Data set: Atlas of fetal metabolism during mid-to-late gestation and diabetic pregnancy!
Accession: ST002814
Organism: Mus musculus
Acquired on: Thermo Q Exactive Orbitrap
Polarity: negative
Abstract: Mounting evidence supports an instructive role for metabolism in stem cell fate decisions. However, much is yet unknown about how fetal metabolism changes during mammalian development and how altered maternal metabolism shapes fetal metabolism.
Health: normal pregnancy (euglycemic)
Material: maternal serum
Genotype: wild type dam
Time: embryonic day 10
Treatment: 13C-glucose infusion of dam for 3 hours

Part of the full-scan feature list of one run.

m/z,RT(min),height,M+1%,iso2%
352.9125,9.20,1.9e4,-,-
94.9546,9.20,1.8e4,-,-
132.9966,9.25,4.3e5,16,7
133.0309,9.25,3.1e5,-,-
132.9714,9.25,2.3e5,-,-
133.0179,9.25,2.3e5,11,-
133.0062,9.25,1.1e5,-,-
96.9420,9.25,9.3e4,-,-
183.0265,9.25,8.5e4,-,-
534.8020,9.25,8.4e4,-,-
632.7789,9.25,6.6e4,-,-
504.0091,9.25,5.7e4,-,-
630.8171,9.25,4.4e4,-,-
72.9915,9.25,4.1e4,-,-
730.7555,9.25,3.5e4,-,-
114.9884,9.25,3.3e4,-,-
171.0758,9.25,2.7e4,-,-
129.9987,9.25,2.6e4,-,-
250.1438,9.25,1.8e4,-,-
552.8010,9.25,1.6e4,-,-
314.9041,9.30,3.9e5,-,-
182.9352,9.30,1.5e5,-,-
506.0676,9.30,9.5e4,-,-
412.8678,9.30,8.3e4,-,-
532.8410,9.30,5.5e4,-,-
133.0021,9.30,5.2e4,-,-
374.9459,9.30,4.8e4,-,-
133.0207,9.30,4.7e4,-,-
308.9673,9.30,4.0e4,-,-
252.9720,9.30,3.5e4,-,-
168.9893,9.30,3.1e4,-,-
137.0236,9.30,3.1e4,-,-
255.9117,9.30,2.8e4,-,-
474.8105,9.30,2.3e4,-,-
335.8780,9.30,2.0e4,-,-
159.0649,9.30,1.8e4,-,-
107.0486,9.30,1.6e4,-,-
236.9014,9.36,8.4e4,-,-
198.9164,9.36,8.2e4,-,-
352.8887,9.36,7.7e4,-,-
336.8860,9.36,6.8e4,-,-
434.8623,9.36,6.1e4,-,-
454.8366,9.36,6.0e4,-,-
272.9463,9.36,4.2e4,-,-
276.9696,9.36,4.0e4,-,-
330.8690,9.36,3.9e4,-,-
394.8445,9.36,3.7e4,-,-
316.9529,9.36,2.9e4,-,-
256.9087,9.36,1.9e4,-,-
99.0071,9.36,1.3e4,-,-
216.9271,9.41,3.2e5,-,-
307.1499,9.41,1.9e5,32,17
308.0563,9.41,1.2e5,-,-
304.9903,9.41,9.8e4,-,-
182.8954,9.41,9.1e4,-,-
335.1560,9.41,6.6e4,34,-
356.8601,9.41,4.7e4,-,-
313.1701,9.41,4.5e4,-,-
272.9230,9.41,4.4e4,-,-
406.0325,9.41,4.1e4,-,-
405.1262,9.41,3.9e4,-,-
293.1344,9.41,3.7e4,-,-
232.9013,9.41,3.1e4,-,-
137.9801,9.41,2.7e4,-,-
480.1538,9.41,2.6e4,-,-
378.8849,9.41,2.4e4,-,-
291.2149,9.41,2.2e4,-,-
346.9917,9.47,1.5e5,-,-
258.9769,9.47,9.7e4,-,-
530.9513,9.47,5.6e4,-,-
346.9463,9.47,4.5e4,-,-
356.9535,9.47,4.4e4,-,-
236.9868,9.47,4.0e4,-,-
184.9890,9.47,3.9e4,-,-
203.1025,9.47,3.9e4,-,-
128.9838,9.47,3.7e4,-,-
232.8922,9.47,3.7e4,-,-
210.0236,9.47,3.6e4,-,-
161.0075,9.47,3.5e4,-,-
328.9357,9.47,3.4e4,-,-
289.1142,9.47,3.0e4,-,-
199.0361,9.47,2.9e4,-,-
565.0454,9.47,2.7e4,-,-
274.8713,9.47,2.6e4,-,-
358.8854,9.47,2.5e4,-,-
332.8892,9.47,2.2e4,-,-
139.0417,9.47,2.2e4,-,-
310.1598,9.47,2.1e4,-,-
390.9531,9.47,1.9e4,-,-
352.8503,9.47,1.8e4,-,-
152.9847,9.53,3.1e5,-,-
356.0051,9.53,8.6e4,-,-
314.8789,9.53,8.4e4,-,-
431.0145,9.53,7.2e4,-,-
247.0561,9.53,4.3e4,-,-
298.0450,9.53,3.7e4,-,-
138.0384,9.53,2.6e4,-,-
723.9087,9.53,2.5e4,-,-
119.0334,9.53,1.9e4,-,-
280.9087,9.53,1.8e4,-,-
326.9720,9.53,1.7e4,-,-
252.0381,9.53,1.2e4,-,-
116.9055,9.53,1.1e4,-,-
523.0552,9.58,2.5e5,20,-
527.9553,9.58,2.2e5,28,17
176.0003,9.58,1.4e5,-,-
263.4744,9.58,1.2e5,24,-
432.9747,9.58,1.0e5,16,-
124.0058,9.58,9.3e4,-,-
352.0129,9.58,9.2e4,-,-
525.9398,9.58,8.3e4,-,-
222.4830,9.58,8.0e4,-,-
402.9932,9.58,6.5e4,-,-
252.0173,9.58,5.7e4,-,-
623.9168,9.58,5.2e4,-,-
603.9628,9.58,4.4e4,-,-
182.9467,9.58,4.3e4,-,-
545.0382,9.58,3.3e4,-,-
625.9283,9.58,3.3e4,-,-
135.0111,9.58,3.2e4,-,-
510.9508,9.58,2.0e4,-,-
460.0258,9.58,1.7e4,-,-
184.9431,9.58,1.5e4,-,-
200.0018,9.58,1.4e4,-,-
335.1000,9.58,1.3e4,-,-
310.9872,9.58,1.2e4,-,-
362.0494,9.64,1.5e5,-,-
351.0133,9.64,1.2e5,-,-
182.9878,9.64,1.2e5,-,-
289.0668,9.64,8.3e4,-,-
430.9864,9.64,7.8e4,-,-
508.9629,9.64,4.9e4,-,-
185.0266,9.64,4.4e4,-,-
447.0610,9.64,4.2e4,-,-
374.9909,9.64,3.4e4,-,-
184.9516,9.64,3.2e4,-,-
547.9219,9.64,2.8e4,-,-
166.0498,9.64,2.7e4,-,-
467.9559,9.64,2.6e4,-,-
406.1087,9.64,2.2e4,-,-
264.4727,9.64,1.9e4,-,-
175.0026,9.64,1.6e4,-,-
179.0182,9.64,1.5e4,-,-
647.9135,9.64,1.3e4,-,-
259.0215,9.70,2.1e5,20,10
368.0577,9.70,1.1e5,-,-
356.9985,9.70,4.2e4,-,-
175.0345,9.70,3.7e4,-,-
523.0841,9.70,3.1e4,-,-
439.0171,9.70,2.7e4,-,-
188.0186,9.70,2.4e4,-,-
134.0457,9.70,2.1e4,-,-
178.9019,9.70,2.0e4,-,-
645.8975,9.70,1.4e4,-,-
237.0904,9.70,1.3e4,-,-
199.9679,9.75,3.4e5,-,-
152.9255,9.75,7.1e4,-,-
328.9725,9.75,5.7e4,-,-
351.0555,9.75,5.6e4,-,-
246.9907,9.75,3.8e4,-,-
220.8984,9.75,3.6e4,-,-
201.9635,9.75,2.9e4,-,-
151.0383,9.75,2.3e4,-,-
262.0316,9.75,2.2e4,-,-
209.0289,9.81,4.1e5,18,8
274.1400,9.81,1.5e5,-,-
303.0823,9.81,4.4e4,-,-
185.9977,9.81,2.9e4,-,-
404.9605,9.81,2.8e4,-,-
140.0701,9.81,2.4e4,-,-
175.9451,9.81,2.1e4,-,-
212.0392,9.81,2.0e4,-,-
198.9905,9.81,1.3e4,-,-
410.8786,9.81,1.3e4,-,-
221.0291,9.81,1.3e4,-,-
156.0652,9.81,1.3e4,-,-
260.9094,9.81,1.3e4,-,-
350.9544,9.81,1.3e4,-,-
241.0586,9.81,1.1e4,-,-
184.9840,9.87,3.9e5,13,7
118.9970,9.87,2.3e5,-,-
118.9500,9.87,1.5e5,-,-
194.9046,9.87,1.5e5,-,-
116.9269,9.87,1.5e5,-,-
187.9942,9.87,6.7e4,-,-
302.1459,9.87,4.4e4,-,-
282.9614,9.87,3.0e4,-,-
294.0277,9.87,3.0e4,-,-
372.1164,9.87,2.5e4,-,-
272.8822,9.87,2.3e4,-,-
226.9405,9.87,2.2e4,-,-
195.9045,9.87,2.1e4,-,-
134.9239,9.87,1.9e4,-,-
316.8868,9.87,1.7e4,-,-
396.8525,9.87,1.6e4,-,-
353.0713,9.87,1.4e4,-,-
235.9524,9.87,1.3e4,-,-
174.9455,9.92,3.8e5,-,-
252.9232,9.92,1.8e5,-,-
149.0075,9.92,5.5e4,-,-
312.8899,9.92,4.3e4,-,-
276.8941,9.92,3.4e4,-,-
348.9108,9.92,3.4e4,-,-
262.9620,9.92,3.3e4,-,-
238.8969,9.92,2.5e4,-,-
294.9044,9.92,2.2e4,-,-
184.0598,9.92,2.1e4,-,-
587.1310,9.92,1.9e4,-,-
260.1236,9.92,1.5e4,-,-
145.0967,9.92,1.5e4,-,-
200.9421,9.92,1.3e4,-,-
234.9251,9.92,1.3e4,-,-
139.0055,9.92,1.3e4,-,-
172.0966,9.92,1.1e4,-,-
338.8854,9.92,1.1e4,-,-
380.8675,9.92,1.1e4,-,-
190.0344,9.98,1.3e5,-,-
201.1344,9.98,1.3e5,-,-
146.0443,9.98,1.2e5,-,-
234.9126,9.98,6.6e4,-,-
330.9004,9.98,5.5e4,-,-
238.9093,9.98,5.0e4,-,-
180.9507,9.98,4.4e4,-,-
260.8913,9.98,3.5e4,-,-
270.9336,9.98,2.6e4,-,-
278.9195,9.98,2.4e4,-,-
174.9165,9.98,2.2e4,-,-
173.9562,9.98,1.8e4,-,-
231.9482,9.98,1.7e4,-,-
253.9227,9.98,1.6e4,-,-
274.9054,9.98,1.5e4,-,-
180.9991,9.98,1.4e4,-,-
426.8875,9.98,1.4e4,-,-
298.9123,9.98,1.3e4,-,-
167.9426,9.98,1.2e4,-,-
240.8888,9.98,1.2e4,-,-
278.8895,9.98,1.2e4,-,-
206.9660,9.98,1.2e4,-,-
307.9940,9.98,1.1e4,-,-
408.8770,9.98,1.1e4,-,-
298.8762,9.98,1.0e4,-,-
158.9425,10.04,1.1e5,-,-
136.9605,10.04,7.6e4,-,-
168.9797,10.04,6.0e4,-,-
202.9416,10.04,4.3e4,-,-
176.9406,10.04,4.1e4,-,-
286.0122,10.04,3.7e4,-,-
254.8744,10.04,3.4e4,-,-
140.9641,10.04,3.3e4,-,-
356.8966,10.04,2.2e4,-,-
254.9190,10.04,1.8e4,-,-
120.0109,10.04,1.5e4,-,-
174.9531,10.04,1.5e4,-,-
411.0883,10.04,1.5e4,-,-
294.8668,10.04,1.4e4,-,-
236.8727,10.04,1.3e4,-,-
206.9485,10.04,1.1e4,-,-
172.9565,10.10,1.9e5,-,-
236.0223,10.10,1.3e5,10,-
165.0390,10.10,1.2e5,-,-
182.9735,10.10,7.9e4,-,-
136.9480,10.10,6.2e4,-,-
156.9416,10.10,5.6e4,-,-
192.9182,10.10,5.5e4,-,-
282.0067,10.10,5.0e4,-,-
224.9146,10.10,4.9e4,-,-
229.9528,10.10,4.2e4,-,-
182.9291,10.10,4.1e4,-,-
188.9381,10.10,3.9e4,-,-
184.9885,10.10,3.4e4,-,-
205.0338,10.10,3.1e4,-,-
140.9767,10.10,2.8e4,-,-
250.0357,10.10,2.8e4,-,-
214.9382,10.10,2.4e4,-,-
166.9558,10.10,2.4e4,-,-
182.9985,10.10,2.2e4,-,-
258.9199,10.10,2.0e4,-,-
154.9457,10.10,2.0e4,-,-
222.9139,10.10,2.0e4,-,-
258.8907,10.10,1.9e4,-,-
204.9373,10.10,1.8e4,-,-
232.9235,10.10,1.8e4,-,-
236.9203,10.10,1.7e4,-,-
204.9119,10.10,1.5e4,-,-
134.9715,10.10,1.5e4,-,-
220.9351,10.10,1.4e4,-,-
208.9334,10.10,1.4e4,-,-
264.9074,10.10,1.2e4,-,-
611.1421,10.16,4.6e5,31,12
262.9523,10.16,1.1e5,-,-
305.0678,10.16,9.7e4,27,-
122.9660,10.16,8.2e4,-,-
94.9914,10.16,5.7e4,-,-
313.0029,10.16,5.6e4,-,-
633.1251,10.16,5.5e4,-,-
206.0453,10.16,3.7e4,-,-
198.9529,10.16,3.4e4,-,-
255.0265,10.16,2.8e4,-,-
105.9343,10.16,2.8e4,-,-
259.0121,10.16,2.7e4,-,-
390.9796,10.16,2.6e4,-,-
182.9798,10.16,2.5e4,-,-
250.9467,10.16,1.9e4,-,-
312.0066,10.16,1.7e4,-,-
138.9399,10.16,1.7e4,-,-
328.9239,10.16,1.6e4,-,-
276.9308,10.16,1.6e4,-,-
180.9565,10.16,1.4e4,-,-
118.9026,10.16,1.4e4,-,-
336.8973,10.16,1.3e4,-,-
228.9307,10.16,1.2e4,-,-
72.9682,10.16,1.1e4,-,-
351.0555,10.21,3.2e5,25,-
166.9737,10.21,1.2e5,-,-
365.1185,10.21,1.2e5,-,-
257.9906,10.21,9.3e4,-,-
175.0231,10.21,7.2e4,-,-
186.9636,10.21,6.4e4,-,-
288.9486,10.21,4.8e4,-,-
204.9974,10.21,4.6e4,-,-
709.1149,10.21,4.4e4,-,-
210.9710,10.21,3.9e4,-,-
200.9850,10.21,3.5e4,-,-
261.0007,10.21,3.5e4,-,-
244.9513,10.21,2.0e4,-,-
395.0062,10.21,1.5e4,-,-
160.9478,10.21,1.4e4,-,-
194.9341,10.27,4.2e5,-,-
270.9244,10.27,2.9e5,-,-
389.0492,10.27,2.1e5,-,-
216.9175,10.27,1.8e5,-,-
252.9137,10.27,1.2e5,-,-
158.9329,10.27,7.5e4,-,-
272.9133,10.27,6.7e4,-,-
336.8668,10.27,6.3e4,-,-
238.8999,10.27,5.2e4,-,-
314.8946,10.27,4.5e4,-,-
254.9366,10.27,3.7e4,-,-
296.9205,10.27,2.9e4,-,-
192.9087,10.27,2.4e4,-,-
254.8645,10.27,2.2e4,-,-
94.9688,10.27,1.9e4,-,-
332.9575,10.27,1.7e4,-,-
554.1208,10.27,1.5e4,-,-
118.9404,10.33,3.6e5,-,-
264.9415,10.33,1.5e5,-,-
182.9355,10.33,1.4e5,-,-
308.0468,10.33,1.2e5,-,-
182.9871,10.33,1.1e5,-,-
254.9027,10.33,9.2e4,-,-
196.8842,10.33,8.9e4,-,-
152.9160,10.33,6.8e4,-,-
79.9553,10.33,5.3e4,-,-
282.9519,10.33,4.6e4,-,-
176.9317,10.33,3.1e4,-,-
143.9140,10.33,3.1e4,-,-
238.8778,10.33,2.8e4,-,-
358.9540,10.33,2.6e4,-,-
254.8552,10.33,2.5e4,-,-
134.8931,10.33,2.5e4,-,-
175.9357,10.33,2.3e4,-,-
123.9449,10.33,2.2e4,-,-
358.8388,10.33,1.9e4,-,-
170.0808,10.33,1.6e4,-,-
125.0592,10.33,1.3e4,-,-
174.9359,10.38,4.4e5,-,-
194.9540,10.38,2.8e5,-,-
194.9977,10.38,2.2e5,-,-
96.9836,10.38,2.2e5,-,-
194.9188,10.38,2.2e5,-,-
138.9690,10.38,1.8e5,-,-
96.9550,10.38,1.8e5,-,-
96.9338,10.38,1.5e5,-,-
96.9512,10.38,8.1e4,-,-
96.9646,10.38,8.0e4,-,-
96.9540,10.38,6.7e4,-,-
232.8733,10.38,5.9e4,-,-
259.8385,10.38,5.5e4,-,-
96.9528,10.38,5.3e4,-,-
216.8960,10.38,5.1e4,-,-
182.9786,10.38,4.0e4,-,-
184.9519,10.38,4.0e4,-,-
182.9448,10.38,3.9e4,-,-
218.9120,10.38,3.4e4,-,-
216.9799,10.38,3.0e4,-,-
412.8516,10.38,2.9e4,-,-
316.8798,10.38,2.8e4,-,-
224.0816,10.38,2.4e4,-,-
276.8408,10.38,2.3e4,-,-
103.0133,10.38,2.1e4,-,-
137.9390,10.38,2.0e4,-,-
180.9413,10.38,2.0e4,-,-
554.7776,10.38,1.9e4,-,-
269.2477,10.38,1.4e4,-,-
221.1812,10.38,1.3e4,-,-
334.8688,10.38,1.1e4,-,-
336.8574,10.44,3.6e5,-,-
254.8931,10.44,2.7e5,-,-
96.9695,10.44,2.3e5,-,-
176.9154,10.44,2.3e5,-,-
